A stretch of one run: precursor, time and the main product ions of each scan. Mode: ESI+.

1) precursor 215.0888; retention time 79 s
<mz_values>137.000 146.006 176.006 215.090 97.994 116.003 138.997 106.999 147.004 137.999 177.004 199.025 117.007 152.995 166.996 117.999 166.014 96.057 98.012 155.975 176.151 213.156</mz_values>
<intensity_values>1000 769 289 188 181 137 137 120 102 86 82 82 64 58 53 52 49 48 48 46 46 46</intensity_values>

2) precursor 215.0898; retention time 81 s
<mz_values>137.000 146.005 97.993 138.000 176.005 215.087 147.003 106.998 152.987 98.992 209.048 158.032 178.034 116.002 176.954 153.088 148.003 103.125 176.999 138.997 129.987 145.938</mz_values>
<intensity_values>1000 497 293 198 180 158 155 115 97 94 85 81 78 72 72 71 68 66 66 65 63 62</intensity_values>

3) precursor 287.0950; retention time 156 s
<mz_values>223.094 211.093 221.079 285.129 224.096 285.277 209.079 133.064 123.046 125.056 179.067 205.082 199.026 161.063 285.080 167.064 234.081 138.967 246.023 159.123 143.070 207.059</mz_values>
<intensity_values>1000 398 204 186 180 153 136 129 119 105 103 99 95 94 92 91 89 88 85 84 82 82</intensity_values>

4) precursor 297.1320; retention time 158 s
<mz_values>297.131 295.111 240.984 193.086 250.098 141.056 162.973 209.080 279.092 113.946 220.071 196.099 96.003 170.998 157.063 233.114 188.050 270.996 182.984 229.070 193.054 215.075</mz_values>
<intensity_values>1000 453 212 196 181 161 159 141 139 119 115 109 107 107 105 105 104 104 100 99 97 97</intensity_values>

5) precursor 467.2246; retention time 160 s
<mz_values>467.227 465.207 205.046 221.073 211.098 282.053 447.198 271.085 251.091 309.124 295.116 310.128 385.173 268.162 115.956 328.088 378.166 212.130 225.089 310.086 403.131 98.974</mz_values>
<intensity_values>1000 346 198 163 161 140 140 138 136 129 127 123 123 121 119 119 119 115 115 113 111 109</intensity_values>

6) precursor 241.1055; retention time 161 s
<mz_values>241.103 223.093 239.088 162.974 179.067 197.080 184.044 179.033 133.065 221.119 199.028 183.064 181.047 195.100 180.982 165.089 143.068 167.075 152.037 209.051 107.049 151.039</mz_values>
<intensity_values>1000 267 153 124 114 79 54 46 44 44 43 43 42 41 40 39 37 36 34 32 31 31</intensity_values>

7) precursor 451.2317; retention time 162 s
<mz_values>451.230 449.210 289.071 249.075 237.110 347.110 337.107 211.044 249.053 218.082 223.088 244.074 346.079 239.090 291.078 321.113 327.147 330.102 357.302 163.008 183.064 213.072</mz_values>
<intensity_values>1000 663 165 126 119 114 102 96 92 89 89 89 89 88 88 88 88 88 88 85 85 85</intensity_values>

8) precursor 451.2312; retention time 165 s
<mz_values>451.227 449.213 301.185 239.086 435.203 267.125 247.102 280.094 307.110 291.127 123.078 267.155 199.079 251.087 179.067 329.102 223.092 265.099 167.068 307.082 261.110 211.101</mz_values>
<intensity_values>1000 514 71 58 53 50 48 46 45 44 43 40 39 39 38 37 37 36 36 36 36 35</intensity_values>

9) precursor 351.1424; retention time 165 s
<mz_values>351.139 349.127 247.096 349.162 181.050 147.039 133.064 253.108 257.117 292.077 205.084 225.124 161.059 259.133 166.061 249.101 96.996 187.118 143.064 186.098 189.088 292.107</mz_values>
<intensity_values>1000 288 176 158 154 114 112 112 108 107 104 102 98 95 94 94 89 85 84 82 82 82</intensity_values>

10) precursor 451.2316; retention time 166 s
<mz_values>451.229 449.211 221.116 241.094 220.068 173.062 292.095 195.099 233.114 311.110 251.126 146.068 281.139 433.227 165.053 247.103 273.116 161.124 251.091 265.143 107.131 237.072</mz_values>
<intensity_values>1000 728 55 55 54 54 52 50 50 50 48 47 47 47 46 45 44 43 42 42 41 41</intensity_values>

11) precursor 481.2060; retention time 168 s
<mz_values>481.203 479.187 253.104 281.122 309.129 305.132 351.137 241.102 438.180 479.260 295.116 465.209 382.167 239.089 307.146 421.157 174.031 285.138 381.150 437.172 219.058 193.085</mz_values>
<intensity_values>1000 336 157 128 127 122 104 99 95 92 89 89 85 79 77 77 77 76 76 76 74 73</intensity_values>

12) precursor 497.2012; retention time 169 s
<mz_values>497.199 495.184 323.146 237.106 377.163 307.083 451.161 239.089 183.102 167.076 263.085 410.159 395.131 279.117 179.031 215.067 381.160 477.163 265.108 376.172 123.038 211.096</mz_values>
<intensity_values>1000 850 275 241 239 215 211 209 205 187 185 185 183 177 173 173 169 167 163 163 161 161</intensity_values>

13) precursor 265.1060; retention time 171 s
<mz_values>265.104 263.088 245.076 175.073 117.072 219.100 177.084 171.084 201.064 205.086 163.071 133.065 149.060 218.123 233.113 221.079 161.061 246.082 219.133 234.063 134.037 203.070</mz_values>
<intensity_values>1000 747 419 369 203 197 158 148 147 147 137 136 130 130 128 127 125 119 109 106 105 105</intensity_values>

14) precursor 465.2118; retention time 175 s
<mz_values>465.207 463.194 419.164 447.197 333.130 377.155 223.095 279.114 449.214 420.177 445.177 405.186 305.133 307.113 137.058 193.079 448.200 139.039 421.178 363.138 277.105 203.063</mz_values>
<intensity_values>1000 536 166 136 123 112 96 82 74 62 57 55 54 53 53 53 48 47 46 45 42 42</intensity_values>

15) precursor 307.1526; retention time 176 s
<mz_values>305.137 307.149 305.102 137.065 133.060 189.092 219.102 131.082 173.056 163.074 229.129 227.099 145.062 179.071 215.108 263.094 217.085 121.064 261.140 256.114 154.074 261.110</mz_values>
<intensity_values>1000 874 238 147 144 138 134 132 127 126 126 124 123 116 113 109 106 104 99 95 92 92</intensity_values>

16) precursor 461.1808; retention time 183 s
<mz_values>461.179 459.187 293.098 207.066 205.084 447.203 247.093 331.115 445.185 203.083 249.078 143.071 379.122 185.076 221.075 291.117 193.080 235.097 211.131 423.197 347.186 225.109</mz_values>
<intensity_values>1000 643 354 345 342 332 320 314 314 308 298 292 292 289 289 289 280 280 274 268 261 259</intensity_values>

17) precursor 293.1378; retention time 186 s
<mz_values>293.134 291.118 160.134 291.157 163.071 187.071 175.076 161.058 275.125 207.064 247.095 219.101 105.071 291.075 231.098 217.122 193.118 193.086 249.112 122.065 246.095 149.131</mz_values>
<intensity_values>1000 226 188 128 82 75 73 70 69 68 68 67 66 65 62 62 58 54 53 49 49 47</intensity_values>

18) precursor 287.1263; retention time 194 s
<mz_values>287.122 209.113 271.171 197.098 151.073 269.128 211.157 207.073 243.141 280.120 113.025 165.096 228.984 155.091 203.037 267.159 257.103 227.107 111.079 155.119 196.087 141.067</mz_values>
<intensity_values>1000 212 165 143 111 111 101 98 98 95 91 90 90 88 88 87 85 83 82 82 82 80</intensity_values>

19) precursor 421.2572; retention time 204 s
<mz_values>419.237 421.252 418.225 419.168 167.070 265.107 329.168 245.111 343.219 261.075 372.163 217.078 333.124 379.212 218.129 192.984 331.148 341.128 345.202 403.245 229.083 358.134</mz_values>
<intensity_values>1000 401 339 145 63 60 58 57 55 54 54 50 48 47 45 44 44 44 44 44 43 43</intensity_values>

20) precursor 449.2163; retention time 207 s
<mz_values>449.211 447.196 291.119 403.175 447.269 377.151 415.204 179.068 247.125 149.054 207.102 275.096 404.178 332.127 335.144 285.146 275.120 293.130 373.157 431.244 429.181 219.099</mz_values>
<intensity_values>1000 564 329 329 271 250 248 216 209 207 202 200 200 193 193 188 183 183 183 183 181 176</intensity_values>

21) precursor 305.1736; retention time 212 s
<mz_values>303.156 303.122 259.166 175.112 303.231 205.087 193.125 261.139 163.109 177.054 298.144 195.064 243.174 302.226 115.038 150.098 237.114 258.112 259.056 261.204 273.195 107.051</mz_values>
<intensity_values>1000 167 158 124 92 88 85 79 78 76 75 73 73 73 72 72 72 70 70 70 70 69</intensity_values>

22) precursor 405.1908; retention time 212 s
<mz_values>405.188 264.122 403.208 403.243 218.088 403.170 402.235 217.083 247.090 265.127 387.173 133.064 107.046 307.115 205.086 149.058 135.041 357.205 343.153 163.073 359.184 303.158</mz_values>
<intensity_values>1000 301 208 115 108 91 84 82 80 77 75 68 48 48 43 42 40 36 34 34 33 33</intensity_values>

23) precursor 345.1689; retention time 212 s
<mz_values>345.166 301.138 191.063 213.088 255.134 273.151 325.217 226.096 287.164 105.072 219.097 303.088 188.077 155.073 145.097 167.068 203.074 245.103 305.171 309.032 207.143 225.160</mz_values>
<intensity_values>1000 80 63 61 59 59 59 59 58 56 56 56 46 44 43 43 42 42 42 42 41 41</intensity_values>

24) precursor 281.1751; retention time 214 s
<mz_values>281.173 253.143 193.120 235.132 181.119 175.108 279.185 194.123 203.099 237.108 151.009 208.077 225.127 223.137 234.087 141.086 143.088 240.136 195.082 204.079 279.152 173.097</mz_values>
<intensity_values>1000 173 160 159 104 85 70 66 61 61 60 60 60 56 55 52 51 51 50 50 49 47</intensity_values>

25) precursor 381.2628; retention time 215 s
<mz_values>381.259 379.245 165.087 320.164 273.149 315.192 379.214 143.070 299.132 177.127 149.058 161.097 303.156 159.078 171.097 259.167 277.139 173.059 157.099 237.110 189.122 145.097</mz_values>
<intensity_values>1000 128 93 83 81 79 74 71 70 68 66 62 62 60 60 60 58 58 57 57 56 55</intensity_values>

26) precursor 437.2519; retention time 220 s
<mz_values>437.246 435.235 349.158 359.184 417.228 348.152 434.224 235.127 420.238 151.078 361.162 331.141 158.095 227.073 418.219 121.100 293.130 419.242 390.716 119.085 171.040 186.055</mz_values>
<intensity_values>1000 493 217 197 197 176 151 147 141 135 131 124 116 114 114 112 112 112 110 108 108 108</intensity_values>

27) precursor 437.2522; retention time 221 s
<mz_values>437.249 435.232 347.147 350.158 143.077 420.251 389.187 265.144 315.149 419.236 349.155 331.146 193.082 305.171 161.092 223.092 359.167 315.195 263.037 250.117 230.100 391.223</mz_values>
<intensity_values>1000 577 326 202 178 165 141 128 124 122 116 113 110 110 106 100 98 95 91 89 88 86</intensity_values>

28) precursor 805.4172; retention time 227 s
<mz_values>437.194 438.197 391.208 217.083 389.188 393.225 439.198 392.210 417.220</mz_values>
<intensity_values>1000 316 145 71 56 44 44 44 37</intensity_values>

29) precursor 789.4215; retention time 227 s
<mz_values>437.193 438.196 375.212 373.196 439.197 377.227 391.203</mz_values>
<intensity_values>1000 284 105 60 52 38 32</intensity_values>

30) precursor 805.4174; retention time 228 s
<mz_values>437.193 438.195 391.207 389.192 217.084 439.197 392.209</mz_values>
<intensity_values>1000 249 114 71 45 43 30</intensity_values>

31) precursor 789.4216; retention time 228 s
<mz_values>437.193 438.195 375.214 377.229 439.196 373.196 407.207 417.224 419.239</mz_values>
<intensity_values>1000 328 111 60 58 48 46 39 31</intensity_values>

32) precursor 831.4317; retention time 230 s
<mz_values>437.192 417.223 419.236 438.197 418.229 415.212 421.251 435.235 375.224 373.197 422.261 416.214 450.222 434.210 455.687 449.218 420.235 561.245 437.262 451.220 447.241 317.142</mz_values>
<intensity_values>1000 437 306 287 244 218 162 152 118 110 108 82 81 79 79 78 75 75 69 69 66 64</intensity_values>

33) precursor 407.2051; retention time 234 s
<mz_values>407.203 405.258 319.112 405.188 246.082 219.096 151.073 145.061 306.103 195.097 291.116 233.107 189.088 247.093 400.748 404.255 218.092 375.206 177.053 245.081 327.155 137.061</mz_values>
<intensity_values>1000 563 334 305 273 262 218 211 167 163 158 151 147 141 141 141 138 136 130 130 130 125</intensity_values>

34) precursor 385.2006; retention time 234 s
<mz_values>385.195 149.057 223.096 133.065 221.120 147.046 173.061 369.171 119.048 131.085 205.077 165.088 237.113 305.168 277.140 321.165 347.265 177.052 177.127 245.147 105.071 157.102</mz_values>
<intensity_values>1000 272 246 234 186 182 162 158 156 154 154 150 150 144 142 142 142 140 136 136 134 132</intensity_values>

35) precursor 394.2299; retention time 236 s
<mz_values>391.207 394.224 305.138 341.207 345.164 392.210 375.206 315.193 159.078 159.042 243.140 195.141 245.120 309.164 359.216 117.069 331.191 143.072 206.109 256.181 211.151 193.093</mz_values>
<intensity_values>1000 939 915 713 713 677 652 604 597 592 592 585 567 567 555 549 549 531 524 524 506 500</intensity_values>

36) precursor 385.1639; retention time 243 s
<mz_values>385.159 383.281 221.077 105.066 139.072 193.083 349.204 181.120 305.169 175.120 133.062 151.074 289.180 219.065 101.025 161.064 207.099 291.112 149.100 131.051 91.053 149.061</mz_values>
<intensity_values>1000 241 234 217 212 210 177 172 169 162 157 157 157 155 146 143 141 141 138 134 131 126</intensity_values>

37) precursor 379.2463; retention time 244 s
<mz_values>377.229 379.245 361.237 315.196 313.180 143.071 363.251 155.106 247.131 233.115 359.220 221.120 299.194 149.057 317.210 331.192 245.191 157.095 171.116 145.064 273.149 192.092</mz_values>
<intensity_values>1000 863 283 217 162 137 136 114 114 109 107 104 98 97 95 93 88 87 85 83 83 83</intensity_values>

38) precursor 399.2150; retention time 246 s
<mz_values>399.213 397.196 397.252 209.113 255.128 167.068 201.122 317.211 207.105 125.094 163.108 135.115 309.162 227.163 317.186 363.250 257.157 143.084 171.104 273.185 347.258 97.037</mz_values>
<intensity_values>1000 173 99 96 82 80 74 74 65 59 57 56 54 53 52 51 49 48 48 48 46 45</intensity_values>

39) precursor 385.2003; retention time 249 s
<mz_values>385.197 219.060 383.192 123.081 220.065 335.228 321.179 109.103 212.101 133.100 303.162 305.372 67.000 251.135 313.098 157.096 326.158 206.123 221.090 199.002 359.181 171.097</mz_values>
<intensity_values>1000 252 242 235 183 175 173 168 163 158 153 151 148 143 143 138 138 136 136 133 133 131</intensity_values>

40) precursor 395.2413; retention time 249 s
<mz_values>393.223 395.239 237.142 377.231 331.185 159.077 151.112 151.077 148.088 161.130 333.196 355.184 161.092 361.234 155.102 205.087 359.227 137.059 154.077 235.133 250.117 271.169</mz_values>
<intensity_values>1000 730 600 591 509 500 478 474 426 413 396 383 378 378 361 352 344 339 339 335 335 313</intensity_values>

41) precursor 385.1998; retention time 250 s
<mz_values>385.197 139.113 159.079 287.157 365.191 223.096 341.137 95.048 121.065 191.081 232.002 366.148 349.196 187.143 267.104 97.066 383.274 193.122 291.068 193.161 183.116 335.238</mz_values>
<intensity_values>1000 155 130 130 128 125 119 113 110 105 100 93 90 88 88 85 85 84 84 82 81 81</intensity_values>

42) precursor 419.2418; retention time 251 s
<mz_values>419.239 417.223 333.164 416.210 371.188 331.146 201.159 334.179 137.057 375.251 373.196 333.123 241.165 223.085 399.213 245.112 225.073 357.243 403.243 404.249 372.183 317.210</mz_values>
<intensity_values>1000 854 197 103 95 87 85 73 70 67 66 64 63 63 59 58 58 57 56 55 53 50</intensity_values>

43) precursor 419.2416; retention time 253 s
<mz_values>419.238 417.224 331.150 417.177 333.165 329.143 287.160 357.237 247.127 416.205 403.245 358.245 334.165 365.279 233.074 193.083 371.180 235.131 373.194 155.052 269.106 401.210</mz_values>
<intensity_values>1000 564 131 127 124 82 74 70 65 63 61 58 53 49 48 48 48 46 45 44 44 44</intensity_values>

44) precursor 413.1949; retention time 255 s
<mz_values>413.191 263.126 411.233 369.162 223.135 151.072 285.149 397.195 353.210 331.189 315.196 175.112 320.141 120.055 204.040 224.134 161.097 352.281 113.059 163.114 167.073 288.176</mz_values>
<intensity_values>1000 174 165 160 124 111 104 103 98 97 94 88 87 85 81 81 80 80 78 78 78 77</intensity_values>

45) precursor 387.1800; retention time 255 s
<mz_values>303.118 387.176 385.193 309.144 305.172 275.087 358.202 203.120 235.063 385.279 217.076 192.111 191.070 198.091 302.084 321.670 233.074 259.133 295.123 367.224 320.141 257.151</mz_values>
<intensity_values>1000 762 404 323 303 254 231 218 208 205 195 189 182 182 182 182 179 179 179 179 176 173</intensity_values>

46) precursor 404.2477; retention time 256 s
<mz_values>401.228 217.082 402.230 404.248 249.073 123.981 358.172 191.069 305.106 267.081 187.078 218.087 347.157 171.056 223.155 224.146 321.163 339.117 125.023 185.117 344.275 381.222</mz_values>
<intensity_values>1000 882 405 260 235 113 111 107 107 105 96 96 96 95 95 95 93 93 91 91 91 91</intensity_values>

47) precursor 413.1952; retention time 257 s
<mz_values>413.192 331.185 133.063 345.201 369.164 371.183 321.205 223.130 377.216 370.182 271.179 175.038 321.106 285.148 357.287 175.072 185.133 397.194 157.073 204.065 233.080 241.095</mz_values>
<intensity_values>1000 555 504 439 289 289 251 248 248 245 218 201 201 195 186 177 171 171 165 165 165 165</intensity_values>

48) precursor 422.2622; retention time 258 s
<mz_values>420.242 333.166 419.234 247.133 219.100 233.057 405.254 331.152 221.078 233.095 287.156 179.103 345.199 384.197 401.222 320.136 137.084 361.162 219.059 223.006 187.076 313.130</mz_values>
<intensity_values>1000 684 609 217 193 193 184 179 169 164 162 157 155 150 150 147 140 140 138 138 135 135</intensity_values>

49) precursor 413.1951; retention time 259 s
<mz_values>413.191 133.065 285.146 123.043 411.173 375.213 286.140 255.178 331.228 189.089 263.126 333.194 151.106 223.125 275.159 143.074 154.079 152.116 169.074 237.155 251.128 191.111</mz_values>
<intensity_values>1000 629 450 316 285 282 261 241 241 234 230 227 223 223 220 217 213 210 196 196 196 192</intensity_values>

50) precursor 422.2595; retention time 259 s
<mz_values>422.256 419.237 420.242 277.140 357.246 217.083 372.186 347.142 335.156 401.226 333.171 180.116 319.190 374.244 277.021 306.151 195.091 169.090 159.042 191.039 255.070 327.097</mz_values>
<intensity_values>1000 882 543 345 342 332 260 227 220 211 207 201 194 194 188 188 181 178 174 174 174 171</intensity_values>

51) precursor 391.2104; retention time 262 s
<mz_values>391.208 389.194 303.117 287.160 203.108 345.205 305.130 179.103 249.106 333.202 371.188 347.184 277.104 233.081 219.095 195.095 374.224 275.127 304.122 315.200 327.154 189.090</mz_values>
<intensity_values>1000 481 417 185 155 154 150 145 145 145 129 120 116 111 109 105 97 96 96 95 95 94</intensity_values>

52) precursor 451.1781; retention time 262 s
<mz_values>451.173 373.196 375.210 374.194 376.217 213.088 449.247 237.019 430.696 139.072 137.059 217.014 306.113 263.021 223.083 285.190 449.152 121.062 203.040 273.142 286.048 343.157</mz_values>
<intensity_values>1000 423 240 212 126 96 94 92 91 88 84 84 84 83 81 81 81 79 78 78 78 78</intensity_values>

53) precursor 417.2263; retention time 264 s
<mz_values>417.222 415.206 233.114 371.178 331.152 369.169 157.098 399.212 289.166 223.092 414.190 223.131 372.179 291.113 226.089 343.156 355.221 285.143 407.181 190.083 398.210 241.137</mz_values>
<intensity_values>1000 548 193 192 166 111 103 101 85 74 74 73 73 69 65 65 65 63 62 59 57 56</intensity_values>

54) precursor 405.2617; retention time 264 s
<mz_values>217.083 403.244 405.262 402.231 261.105 179.066 317.090 205.076 109.064 162.104 235.126 159.055 359.257 102.103 285.153 95.051 142.093 187.074 225.082 262.119 354.835 220.144</mz_values>
<intensity_values>1000 982 459 284 178 147 146 139 131 131 131 106 104 103 103 101 101 101 101 101 101 99</intensity_values>

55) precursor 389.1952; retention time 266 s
<mz_values>389.192 303.122 387.177 387.211 163.077 275.124 218.086 179.103 137.059 305.142 359.227 147.123 112.101 195.121 257.120 139.035 219.069 189.022 271.163 286.152 355.211 187.003</mz_values>
<intensity_values>1000 405 309 277 205 186 171 158 153 153 121 115 113 113 107 104 104 102 102 102 102 100</intensity_values>

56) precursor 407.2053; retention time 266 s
<mz_values>217.082 405.260 405.181 218.084 195.099 327.158 207.093 404.244 369.190 261.102 147.041 401.187 202.021 399.697 161.062 341.161 363.252 357.133 160.101 159.114 199.075 305.108</mz_values>
<intensity_values>1000 523 278 220 128 119 104 104 102 101 93 93 92 92 83 83 83 80 78 77 77 77</intensity_values>

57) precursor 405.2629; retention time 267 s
<mz_values>217.082 405.260 403.247 402.230 189.019 403.170 218.089 317.102 159.007 135.080 359.182 217.166 307.152 211.056 190.102 243.044 124.088 134.030 192.887 153.016 167.068 216.041</mz_values>
<intensity_values>1000 569 561 292 130 130 124 112 111 95 92 83 83 81 80 80 78 78 77 75 73 73</intensity_values>

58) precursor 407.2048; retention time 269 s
<mz_values>405.261 217.082 407.205 405.186 404.286 173.096 387.217 329.171 95.084 265.078 156.047 219.099 233.113 311.134 333.228 399.172 261.146 281.147 316.075 405.218 147.080 195.064</mz_values>
<intensity_values>1000 502 168 166 155 134 124 122 120 111 109 109 109 109 109 109 107 107 107 107 105 105</intensity_values>

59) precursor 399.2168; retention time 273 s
<mz_values>399.214 397.199 219.134 317.205</mz_values>
<intensity_values>1000 17 7 6</intensity_values>

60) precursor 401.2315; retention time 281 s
<mz_values>401.228 399.213 398.193 363.226 236.138 165.057 219.099 181.122 109.026 149.134 207.097 285.005 245.077 363.260 365.275 235.095 307.152</mz_values>
<intensity_values>1000 497 27 21 20 17 17 16 16 16 16 16 15 15 15 15 15</intensity_values>

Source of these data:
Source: Cyanobacteria
Instrument: maXis
Preparation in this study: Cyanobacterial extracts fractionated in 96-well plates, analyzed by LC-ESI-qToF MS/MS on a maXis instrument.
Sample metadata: method: LC-ESI-qToF MS/MS, maXis
Study: Cyanobacteria
Repository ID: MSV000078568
